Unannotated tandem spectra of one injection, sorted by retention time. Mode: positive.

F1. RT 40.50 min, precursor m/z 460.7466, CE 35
productMz = np.array([177.206, 213.169, 222.962, 278.106, 294.133, 309.249, 310.339, 326.347, 396.423, 414.805, 416.404, 417.152, 419.243, 423.341, 425.248, 426.464, 432.404, 439.219, 442.202, 443.025, 444.094, 445.853])
abundance = np.array([12, 11, 12, 10, 11, 28, 35, 9, 10, 25, 17, 17, 100, 14, 26, 8, 14, 26, 41, 57, 10, 20])

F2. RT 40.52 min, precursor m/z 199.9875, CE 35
productMz = np.array([158.887])
abundance = np.array([100])

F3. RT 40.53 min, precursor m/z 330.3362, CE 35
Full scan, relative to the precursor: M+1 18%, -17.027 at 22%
productMz = np.array([102.119, 106.004, 286.336, 312.369, 313.354])
abundance = np.array([6, 7, 7, 100, 4])

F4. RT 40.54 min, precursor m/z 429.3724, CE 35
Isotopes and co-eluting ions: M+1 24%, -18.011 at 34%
productMz = np.array([163.044, 177.157, 213.253, 229.096, 235.156, 243.240, 247.227, 253.137, 257.314, 275.315, 285.231, 289.256, 313.186, 317.359, 319.290, 331.376, 341.004, 373.278, 383.376, 386.077, 401.408, 411.388])
abundance = np.array([7, 4, 4, 4, 11, 6, 5, 5, 8, 8, 5, 18, 9, 4, 4, 5, 8, 4, 13, 4, 4, 100])

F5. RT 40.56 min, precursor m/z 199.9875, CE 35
productMz = np.array([158.871])
abundance = np.array([100])

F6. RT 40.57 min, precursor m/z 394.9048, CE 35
productMz = np.array([193.223, 197.200, 215.160, 255.235, 283.130, 284.155, 292.796, 322.163, 324.094, 331.117, 333.082, 338.997, 347.998, 349.016, 351.285, 359.429, 366.050, 366.746, 374.390, 376.256, 377.127, 385.354])
abundance = np.array([9, 11, 10, 23, 14, 18, 27, 10, 15, 23, 22, 77, 19, 15, 21, 13, 24, 16, 15, 40, 100, 12])

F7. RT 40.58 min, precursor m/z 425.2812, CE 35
productMz = np.array([213.164, 253.238, 282.173, 285.198, 295.061, 299.251, 310.780, 323.109, 324.399, 329.764, 331.133, 340.947, 351.211, 368.922, 378.853, 380.351, 384.041, 397.480, 406.433, 407.350, 408.135, 416.294])
abundance = np.array([8, 13, 19, 9, 11, 9, 6, 5, 5, 6, 5, 9, 5, 6, 7, 12, 19, 5, 13, 100, 11, 11])

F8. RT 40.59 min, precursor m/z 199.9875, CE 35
productMz = np.array([158.845])
abundance = np.array([100])

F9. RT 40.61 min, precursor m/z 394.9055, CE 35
productMz = np.array([133.148, 148.830, 159.018, 161.128, 177.152, 237.174, 255.247, 264.939, 277.070, 293.133, 310.036, 313.037, 331.164, 339.267, 353.315, 354.205, 359.210, 361.434, 363.079, 377.387, 380.173, 381.186])
abundance = np.array([22, 29, 28, 24, 18, 30, 20, 18, 16, 21, 23, 16, 15, 77, 21, 17, 19, 22, 24, 100, 24, 19])

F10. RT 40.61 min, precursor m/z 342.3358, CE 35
productMz = np.array([296.337, 313.215, 324.356])
abundance = np.array([5, 3, 100])

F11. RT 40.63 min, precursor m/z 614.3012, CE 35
productMz = np.array([249.103, 283.151, 287.225, 288.067, 306.108, 404.347, 443.286, 463.214, 464.411, 510.293, 526.151, 547.421, 548.171, 551.734, 568.744, 570.087, 577.539, 578.341, 579.115, 595.768, 596.379, 597.443])
abundance = np.array([18, 15, 22, 26, 18, 21, 17, 34, 14, 19, 29, 23, 17, 14, 35, 73, 14, 18, 28, 20, 100, 44])

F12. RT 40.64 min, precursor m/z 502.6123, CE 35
productMz = np.array([261.203, 351.321, 371.995, 383.185, 385.474, 397.003, 406.856, 409.361, 426.252, 440.878, 441.962, 442.995, 457.485, 458.242, 459.689, 461.783, 465.735, 466.550, 484.360, 485.257, 493.075, 500.951])
abundance = np.array([10, 14, 7, 8, 7, 8, 13, 11, 14, 20, 10, 12, 7, 21, 28, 14, 8, 16, 83, 100, 17, 15])

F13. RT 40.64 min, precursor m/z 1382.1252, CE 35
productMz = np.array([1335.724])
abundance = np.array([100])

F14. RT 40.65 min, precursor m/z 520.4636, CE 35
productMz = np.array([170.053, 309.781, 313.379, 345.279, 369.187, 391.907, 396.030, 409.261, 414.233, 458.388, 461.231, 466.414, 467.854, 474.674, 477.153, 479.148, 501.577, 502.436, 503.314, 504.153, 505.047, 514.954])
abundance = np.array([4, 5, 5, 4, 5, 3, 6, 11, 6, 7, 8, 10, 8, 21, 6, 22, 29, 27, 100, 4, 8, 4])

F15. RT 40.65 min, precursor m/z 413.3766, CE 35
productMz = np.array([147.058, 159.159, 162.823, 173.100, 177.088, 191.090, 231.265, 263.126, 273.090, 283.043, 301.256, 311.280, 327.050, 329.717, 339.835, 353.341, 370.192, 372.224, 373.124, 377.363, 385.416, 394.689])
abundance = np.array([21, 34, 27, 25, 37, 27, 43, 32, 41, 22, 100, 46, 22, 34, 22, 39, 22, 38, 41, 26, 55, 69])

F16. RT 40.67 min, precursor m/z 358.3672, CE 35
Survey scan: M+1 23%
productMz = np.array([106.037, 340.410])
abundance = np.array([4, 100])

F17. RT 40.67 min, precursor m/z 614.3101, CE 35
productMz = np.array([257.291, 286.997, 315.391, 371.316, 374.423, 404.298, 456.315, 517.182, 551.823, 568.389, 569.622, 572.664, 583.676, 586.816, 592.386, 593.483, 595.636, 596.341, 597.390, 599.278, 605.175, 607.983])
abundance = np.array([12, 27, 9, 14, 9, 17, 9, 25, 16, 44, 8, 16, 7, 14, 13, 23, 55, 100, 39, 31, 9, 13])

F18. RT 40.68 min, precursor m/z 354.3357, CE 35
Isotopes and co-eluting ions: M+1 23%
productMz = np.array([326.377, 336.334])
abundance = np.array([100, 6])

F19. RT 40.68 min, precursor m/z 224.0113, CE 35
productMz = np.array([151.978, 153.140, 182.862, 195.248, 200.880, 205.103, 206.157, 207.037, 208.039])
abundance = np.array([9, 11, 100, 5, 4, 7, 8, 13, 6])

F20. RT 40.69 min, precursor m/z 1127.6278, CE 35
productMz = np.array([1078.914, 1090.822])
abundance = np.array([95, 100])

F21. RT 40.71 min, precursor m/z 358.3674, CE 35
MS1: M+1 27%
productMz = np.array([314.380, 340.384, 341.348])
abundance = np.array([5, 100, 7])

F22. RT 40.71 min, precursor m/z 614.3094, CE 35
productMz = np.array([193.096, 242.010, 265.232, 268.077, 279.129, 307.677, 340.404, 411.822, 446.889, 462.845, 463.461, 464.317, 488.476, 526.353, 555.135, 577.500, 578.405, 585.751, 588.591, 595.956, 596.973, 600.517])
abundance = np.array([11, 6, 11, 12, 8, 6, 14, 6, 12, 10, 9, 10, 8, 20, 12, 7, 27, 7, 15, 100, 48, 11])

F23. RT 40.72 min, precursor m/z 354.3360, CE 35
productMz = np.array([326.379])
abundance = np.array([100])

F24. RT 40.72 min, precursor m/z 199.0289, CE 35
productMz = np.array([69.028, 72.034, 78.931, 81.061, 82.994, 86.032, 93.026, 94.963, 97.099, 100.069, 107.008, 111.103, 114.072, 121.006, 128.054, 157.928, 163.101, 180.096, 181.092])
abundance = np.array([12, 4, 4, 10, 16, 6, 6, 9, 15, 7, 12, 8, 6, 10, 7, 100, 6, 5, 7])

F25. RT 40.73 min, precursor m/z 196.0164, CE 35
productMz = np.array([110.015, 124.015, 138.000, 139.044, 151.136, 151.949, 153.084, 154.839, 176.982, 177.970, 184.161])
abundance = np.array([5, 6, 100, 17, 3, 6, 5, 88, 4, 17, 7])

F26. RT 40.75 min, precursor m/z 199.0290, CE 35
productMz = np.array([66.979, 69.049, 72.053, 78.986, 80.947, 83.100, 93.009, 94.945, 96.983, 100.066, 107.030, 111.124, 114.026, 121.027, 125.059, 128.112, 135.137, 139.109, 157.976, 171.035, 180.155, 181.008])
abundance = np.array([4, 12, 4, 5, 10, 23, 9, 13, 22, 7, 12, 11, 6, 12, 4, 7, 4, 4, 100, 5, 3, 8])

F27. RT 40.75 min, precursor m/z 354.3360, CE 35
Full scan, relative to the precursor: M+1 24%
productMz = np.array([102.099, 204.252, 253.822, 267.013, 281.217, 293.366, 294.220, 294.928, 297.973, 308.291, 311.808, 313.005, 319.355, 327.336, 336.360, 339.020, 345.156])
abundance = np.array([5, 3, 4, 7, 4, 5, 3, 3, 4, 8, 8, 26, 5, 24, 100, 10, 5])

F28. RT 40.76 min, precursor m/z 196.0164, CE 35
productMz = np.array([110.031, 113.069, 138.014, 138.956, 151.132, 152.068, 153.103, 154.961, 176.984, 178.117])
abundance = np.array([3, 4, 100, 20, 6, 7, 4, 83, 6, 11])

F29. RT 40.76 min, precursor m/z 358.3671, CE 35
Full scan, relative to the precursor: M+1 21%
productMz = np.array([102.024, 103.143, 104.096, 106.035, 107.038, 116.940, 132.014, 165.026, 169.045, 177.115, 227.069, 247.002, 271.335, 274.028, 284.966, 305.357, 313.364, 318.121, 322.755, 342.329, 343.132])
abundance = np.array([54, 5, 4, 100, 3, 4, 4, 8, 3, 3, 9, 3, 3, 8, 3, 5, 34, 9, 11, 33, 4])

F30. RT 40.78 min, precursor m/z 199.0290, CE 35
productMz = np.array([67.011, 69.001, 78.984, 80.927, 83.059, 86.045, 93.062, 94.989, 96.974, 100.017, 107.057, 109.038, 111.055, 113.993, 121.130, 125.110, 128.170, 139.106, 157.909, 163.175, 171.109, 181.058])
abundance = np.array([5, 11, 5, 11, 23, 5, 14, 13, 24, 9, 15, 5, 15, 8, 12, 6, 7, 5, 100, 4, 4, 12])

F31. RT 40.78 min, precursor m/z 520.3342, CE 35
productMz = np.array([503.348])
abundance = np.array([100])

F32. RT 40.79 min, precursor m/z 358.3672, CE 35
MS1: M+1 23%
productMz = np.array([106.036, 314.370, 340.401])
abundance = np.array([4, 6, 100])

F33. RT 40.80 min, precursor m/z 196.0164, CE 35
productMz = np.array([88.979, 110.075, 124.003, 133.094, 137.983, 139.070, 151.073, 151.997, 153.121, 154.949, 163.025, 175.159, 177.105, 178.125, 179.157, 180.167, 184.214])
abundance = np.array([4, 4, 6, 4, 100, 22, 5, 9, 4, 86, 6, 5, 12, 18, 5, 4, 5])

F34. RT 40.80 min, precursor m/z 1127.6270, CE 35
productMz = np.array([1019.190])
abundance = np.array([100])

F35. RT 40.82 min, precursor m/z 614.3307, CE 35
productMz = np.array([229.277, 242.288, 259.091, 306.315, 323.854, 335.804, 352.347, 409.062, 419.674, 443.286, 462.097, 492.372, 525.367, 550.277, 553.270, 555.021, 560.295, 568.283, 569.122, 591.972, 596.136, 597.383])
abundance = np.array([9, 10, 21, 12, 15, 23, 10, 16, 48, 9, 21, 27, 27, 23, 27, 9, 35, 11, 48, 26, 100, 45])

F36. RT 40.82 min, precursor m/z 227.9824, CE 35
productMz = np.array([186.957, 210.163])
abundance = np.array([100, 4])

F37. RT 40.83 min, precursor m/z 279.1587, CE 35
productMz = np.array([149.017, 167.037, 201.136, 204.942, 237.901, 251.170, 261.200, 262.068])
abundance = np.array([34, 17, 3, 100, 8, 3, 18, 5])

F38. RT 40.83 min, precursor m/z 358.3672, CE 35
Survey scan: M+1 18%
productMz = np.array([102.046, 106.078, 132.990, 145.942, 165.131, 173.160, 235.033, 251.303, 268.308, 284.922, 296.366, 300.841, 303.356, 312.376, 313.318, 316.107, 316.899, 317.959, 323.372, 331.271, 338.758, 346.853])
abundance = np.array([31, 100, 4, 4, 6, 4, 4, 7, 9, 9, 93, 4, 5, 42, 24, 9, 10, 34, 10, 14, 6, 5])

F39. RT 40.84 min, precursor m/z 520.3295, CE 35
productMz = np.array([502.885, 503.493])
abundance = np.array([23, 100])

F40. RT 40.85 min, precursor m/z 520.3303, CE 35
productMz = np.array([415.469, 502.690, 503.387])
abundance = np.array([4, 12, 100])

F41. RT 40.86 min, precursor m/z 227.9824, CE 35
productMz = np.array([186.926, 210.048])
abundance = np.array([100, 4])

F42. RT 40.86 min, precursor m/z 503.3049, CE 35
productMz = np.array([160.010, 175.020, 177.138, 195.190, 221.053, 265.233, 309.375, 353.134, 371.377, 415.331, 456.315, 457.456, 458.460, 459.329, 461.931, 477.883, 480.548, 482.913, 484.585, 485.457, 486.423, 492.715])
abundance = np.array([9, 11, 58, 12, 16, 19, 100, 15, 15, 49, 9, 10, 14, 38, 16, 10, 15, 15, 41, 41, 13, 19])

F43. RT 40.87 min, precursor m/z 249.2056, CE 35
productMz = np.array([100.883, 114.984, 116.960, 144.074, 161.005, 173.041, 175.029, 193.091, 203.137, 208.088, 221.035, 231.217])
abundance = np.array([6, 29, 10, 4, 4, 100, 7, 6, 6, 8, 5, 34])

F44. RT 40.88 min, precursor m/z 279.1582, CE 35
productMz = np.array([149.051, 166.942, 204.870, 233.116, 238.062, 261.068])
abundance = np.array([25, 14, 100, 4, 7, 10])

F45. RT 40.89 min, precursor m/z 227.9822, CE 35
productMz = np.array([186.899, 210.070])
abundance = np.array([100, 8])

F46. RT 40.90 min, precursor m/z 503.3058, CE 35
productMz = np.array([175.043, 177.059, 205.133, 221.123, 239.214, 262.154, 265.177, 281.119, 309.310, 311.217, 415.262, 431.713, 435.006, 459.390, 462.012, 463.187, 473.086, 474.746, 476.366, 482.350, 484.943, 486.119])
abundance = np.array([13, 58, 8, 46, 6, 7, 35, 15, 81, 12, 52, 6, 6, 100, 55, 11, 6, 14, 10, 5, 72, 90])

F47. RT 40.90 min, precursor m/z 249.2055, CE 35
productMz = np.array([101.099, 115.013, 116.935, 132.916, 144.044, 173.149, 175.034, 193.185, 203.129, 208.046, 221.202, 231.148])
abundance = np.array([8, 38, 20, 5, 6, 100, 10, 6, 5, 8, 7, 43])

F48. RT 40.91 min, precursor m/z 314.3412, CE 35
productMz = np.array([272.935, 296.320])
abundance = np.array([6, 100])

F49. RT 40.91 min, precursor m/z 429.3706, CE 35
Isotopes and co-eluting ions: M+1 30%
productMz = np.array([173.156, 175.130, 201.214, 203.034, 217.155, 221.159, 229.183, 231.114, 235.160, 261.184, 271.246, 285.319, 289.182, 301.369, 303.250, 317.260, 341.151, 359.010, 369.313, 393.424, 406.796, 411.322])
abundance = np.array([6, 8, 5, 8, 6, 23, 9, 6, 9, 8, 5, 6, 21, 6, 11, 10, 8, 8, 11, 26, 6, 100])

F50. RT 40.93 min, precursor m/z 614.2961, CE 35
productMz = np.array([279.071, 350.118, 356.127, 367.198, 460.237, 463.311, 509.740, 513.980, 526.538, 538.310, 543.385, 565.211, 567.474, 570.438, 572.878, 576.563, 578.004, 579.716, 585.704, 595.535, 596.366, 597.361])
abundance = np.array([7, 41, 7, 14, 21, 21, 21, 31, 11, 12, 18, 55, 11, 14, 54, 14, 19, 8, 21, 98, 92, 100])

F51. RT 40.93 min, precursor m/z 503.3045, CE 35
productMz = np.array([177.071, 221.192, 239.144, 265.229, 309.267, 327.373, 369.110, 371.300, 415.406, 441.180, 443.184, 453.790, 457.272, 458.890, 465.057, 472.153, 475.175, 484.763, 485.472, 486.497, 488.085, 493.135])
abundance = np.array([60, 42, 22, 35, 91, 21, 21, 24, 63, 19, 27, 19, 27, 67, 20, 49, 33, 75, 100, 20, 19, 24])

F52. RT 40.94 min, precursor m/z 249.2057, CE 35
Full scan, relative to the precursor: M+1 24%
productMz = np.array([101.079, 115.019, 116.942, 173.124, 193.029, 203.154, 207.160, 208.085, 221.091, 231.189])
abundance = np.array([5, 24, 12, 100, 8, 6, 4, 3, 8, 16])

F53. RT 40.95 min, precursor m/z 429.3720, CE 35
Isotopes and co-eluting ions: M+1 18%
productMz = np.array([173.156, 175.187, 201.040, 221.190, 235.257, 243.283, 247.287, 261.317, 267.119, 271.335, 275.330, 283.774, 289.262, 299.351, 301.245, 340.954, 358.740, 383.288, 387.734, 393.418, 410.780, 411.439])
abundance = np.array([5, 10, 5, 7, 20, 6, 9, 15, 7, 10, 5, 7, 26, 5, 5, 8, 11, 12, 6, 48, 25, 100])

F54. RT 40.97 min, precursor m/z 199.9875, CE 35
productMz = np.array([158.834])
abundance = np.array([100])

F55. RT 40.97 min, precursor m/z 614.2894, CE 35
productMz = np.array([280.323, 286.689, 287.947, 352.929, 374.248, 414.750, 463.068, 465.381, 483.235, 542.895, 551.515, 555.350, 568.234, 570.016, 573.022, 578.941, 587.926, 591.418, 594.584, 595.886, 596.531, 597.354])
abundance = np.array([13, 49, 46, 12, 23, 22, 37, 29, 13, 16, 31, 19, 91, 24, 58, 16, 13, 50, 34, 94, 34, 100])

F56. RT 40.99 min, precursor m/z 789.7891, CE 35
productMz = np.array([225.225, 470.236, 501.327, 522.667, 632.119, 640.393, 644.306, 664.773, 733.052, 738.320, 748.755, 752.138, 753.996, 759.437, 761.634, 770.573, 772.385])
abundance = np.array([20, 12, 44, 10, 17, 19, 12, 9, 20, 35, 6, 26, 100, 51, 19, 19, 12])

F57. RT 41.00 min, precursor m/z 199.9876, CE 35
productMz = np.array([158.899])
abundance = np.array([100])

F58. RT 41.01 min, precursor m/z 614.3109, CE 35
productMz = np.array([177.095, 387.390, 437.439, 475.490, 491.225, 514.293, 520.483, 521.541, 522.552, 530.708, 568.058, 569.394, 571.178, 578.054, 579.133, 583.006, 588.049, 589.240, 595.101, 596.199, 596.880, 597.500])
abundance = np.array([14, 11, 7, 7, 12, 8, 10, 7, 16, 10, 12, 14, 14, 17, 7, 16, 6, 7, 11, 100, 11, 31])

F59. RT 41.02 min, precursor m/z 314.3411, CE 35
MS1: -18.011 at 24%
productMz = np.array([268.099, 272.952, 296.356])
abundance = np.array([4, 6, 100])

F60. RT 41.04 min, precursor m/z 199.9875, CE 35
productMz = np.array([158.863])
abundance = np.array([100])

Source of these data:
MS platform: LTQ-FT (Thermo Fisher Scientific)
Sample: blank or medium control
Study: LC-MS analysis of parsley
